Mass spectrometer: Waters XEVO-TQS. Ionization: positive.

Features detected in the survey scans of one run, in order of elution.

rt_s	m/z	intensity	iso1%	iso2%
341	584.469	8.3e6	-	-
341	584.149	6.2e6	-	-
341	628.379	5.9e6	-	-
341	754.730	5.5e6	-	-
341	518.154	5.0e6	-	-
341	520.394	4.7e6	-	-
344	622.682	9.6e6	-	-
344	622.746	7.7e6	-	-
344	535.309	7.2e6	-	-
344	518.410	6.6e6	-	-
344	606.296	6.5e6	-	-
344	562.129	5.2e6	-	-
347	519.946	6.2e6	-	-
347	240.522	5.8e6	-	-
347	842.035	5.7e6	-	-
347	358.121	5.6e6	-	-
347	540.110	5.6e6	-	-
347	696.164	5.3e6	-	-
347	562.513	5.1e6	-	-
350	666.912	5.9e6	-	-
350	491.269	4.9e6	-	-
353	584.661	6.2e6	-	-
353	362.666	5.9e6	-	-
353	518.346	5.8e6	-	-
357	533.645	8.2e6	-	-
357	579.284	6.8e6	-	-
357	474.306	6.3e6	-	-
357	358.249	5.8e6	-	-
360	628.187	6.3e6	-	-
360	584.021	6.1e6	-	-
360	622.938	6.0e6	-	-
360	520.138	5.9e6	-	-
360	540.494	5.8e6	-	-
360	608.408	5.7e6	-	-
360	358.377	5.2e6	-	-
363	118.433	7.5e6	-	-
363	357.993	6.7e6	-	-
363	388.080	5.0e6	-	-
366	752.298	7.7e6	-	-
366	496.326	6.9e6	-	-
366	665.632	5.9e6	-	-
366	564.434	5.1e6	-	-
366	402.611	5.0e6	-	-
372	711.334	7.2e6	-	-
372	520.331	6.1e6	-	-
372	474.178	5.1e6	-	-
376	842.163	5.6e6	-	-
376	539.982	5.5e6	-	-
376	652.446	5.2e6	-	-
382	752.426	6.9e6	-	-
382	446.589	6.7e6	-	-
382	496.454	5.2e6	-	-
382	754.858	4.9e6	-	-
382	628.443	4.6e6	-	-
382	606.168	4.5e6	-	-
385	535.053	6.1e6	-	-
385	628.315	5.4e6	-	-
388	534.989	6.2e6	-	-
388	563.858	5.3e6	-	-
391	562.193	6.5e6	-	-
391	520.202	5.4e6	-	-
391	535.181	5.0e6	-	-
391	357.929	4.7e6	-	-
395	562.513	6.2e6	-	-
395	628.379	6.0e6	-	-
395	696.292	5.6e6	-	-
395	606.488	5.0e6	-	-
395	607.832	5.0e6	-	-
395	490.693	4.9e6	-	-
395	517.962	4.4e6	-	-
395	667.424	4.2e6	-	-
398	518.218	6.4e6	-	-
398	519.882	6.0e6	-	-
398	755.179	5.8e6	-	-
398	534.925	5.7e6	-	-
398	562.578	5.6e6	-	-
398	623.451	5.3e6	-	-
398	534.861	5.2e6	-	-
398	755.306	5.0e6	-	-
398	445.629	4.9e6	-	-
398	606.424	4.9e6	-	-
401	490.629	7.1e6	-	-
401	496.262	5.7e6	-	-
401	489.605	5.6e6	-	-
401	608.472	4.9e6	-	-
401	490.757	4.9e6	-	-
401	651.806	4.5e6	-	-
404	578.772	7.9e6	-	-
404	607.896	6.8e6	-	-
404	357.865	4.4e6	-	-
407	584.341	6.3e6	-	-
407	520.331	5.9e6	-	-
407	584.085	5.1e6	-	-
407	606.296	4.8e6	-	-
407	628.507	4.8e6	-	-
407	621.594	4.7e6	-	-
407	842.163	4.6e6	-	-
407	755.371	4.4e6	-	-
410	149.612	7.6e6	-	-
410	667.296	5.7e6	-	-
410	842.227	5.7e6	-	-
410	754.730	5.4e6	-	-
410	651.934	5.3e6	-	-
410	652.318	5.3e6	-	-
410	628.187	5.2e6	-	-
414	651.870	5.3e6	-	-
414	623.387	5.3e6	-	-
414	696.100	4.5e6	-	-
414	652.446	4.3e6	-	-
417	150.445	7.9e6	-	-
417	540.174	6.4e6	-	-
417	652.382	6.1e6	-	-
417	496.198	5.9e6	-	-
417	358.121	5.6e6	-	-
417	535.309	5.5e6	-	-
417	651.742	5.5e6	-	-
417	754.795	5.2e6	-	-
417	842.355	5.1e6	-	-
417	520.394	5.1e6	-	-
417	490.693	5.0e6	-	-
417	696.036	4.2e6	-	-
417	799.215	4.0e6	-	-
417	539.854	3.9e6	-	-
420	652.254	5.5e6	-	-
420	519.818	5.5e6	-	-
420	491.205	5.1e6	-	-
420	584.149	5.1e6	-	-
420	564.498	3.8e6	-	-
423	518.410	5.9e6	-	-
423	608.408	4.9e6	-	-
423	799.087	4.8e6	-	-
423	491.077	4.0e6	-	-
426	754.987	5.7e6	-	-
426	540.046	4.5e6	-	-
426	696.356	4.0e6	-	-
429	608.472	5.1e6	-	-
429	606.360	4.9e6	-	-
429	606.104	4.8e6	-	-
429	562.065	4.6e6	-	-
429	161.969	4.6e6	-	-
429	562.642	3.7e6	-	-
429	696.228	3.7e6	-	-
429	608.536	3.5e6	-	-
432	358.057	4.5e6	-	-
436	606.424	4.7e6	-	-
436	491.397	4.5e6	-	-
436	533.581	3.7e6	-	-
436	507.848	3.6e6	-	-
439	539.918	4.5e6	-	-
442	491.141	5.1e6	-	-
442	579.540	4.2e6	-	-
442	476.034	3.9e6	-	-
442	474.370	3.9e6	-	-
445	518.154	4.8e6	-	-
445	476.162	3.7e6	-	-
448	490.885	4.7e6	-	-
448	540.110	4.5e6	-	-
448	474.242	4.2e6	-	-
451	474.306	4.2e6	-	-
451	667.488	4.0e6	-	-
455	755.114	4.1e6	-	-
455	475.778	3.3e6	-	-
458	667.168	5.5e6	-	-
458	607.768	4.8e6	-	-
458	562.705	3.7e6	-	-
461	696.100	3.9e6	-	-
461	623.515	3.8e6	-	-
461	606.232	3.4e6	-	-
461	607.704	3.0e6	-	-
464	518.090	3.4e6	-	-
464	799.535	2.4e6	-	-
467	755.306	4.5e6	-	-
467	711.526	3.1e6	-	-
467	695.844	3.0e6	-	-
467	695.716	2.9e6	-	-
467	740.009	2.7e6	-	-
467	540.558	2.5e6	-	-
470	739.945	3.0e6	-	-
474	754.858	5.1e6	-	-
474	755.435	3.4e6	-	-
474	539.982	3.1e6	-	-
474	667.616	2.3e6	-	-
477	357.929	2.5e6	-	-
480	696.484	3.2e6	-	-
480	394.866	2.6e6	-	-
489	394.930	2.6e6	-	-
493	799.215	4.1e6	-	-
493	842.547	3.8e6	-	-
493	394.994	2.9e6	-	-
493	577.556	2.3e6	-	-
496	798.895	5.9e6	-	-
496	842.099	5.4e6	-	-
496	357.993	2.5e6	-	-
499	798.831	8.0e6	-	-
499	842.035	7.8e6	-	-
499	799.151	6.0e6	-	-
499	842.739	4.6e6	-	-
499	799.279	4.6e6	-	-
499	395.186	2.5e6	-	-
502	841.779	5.4e6	-	-
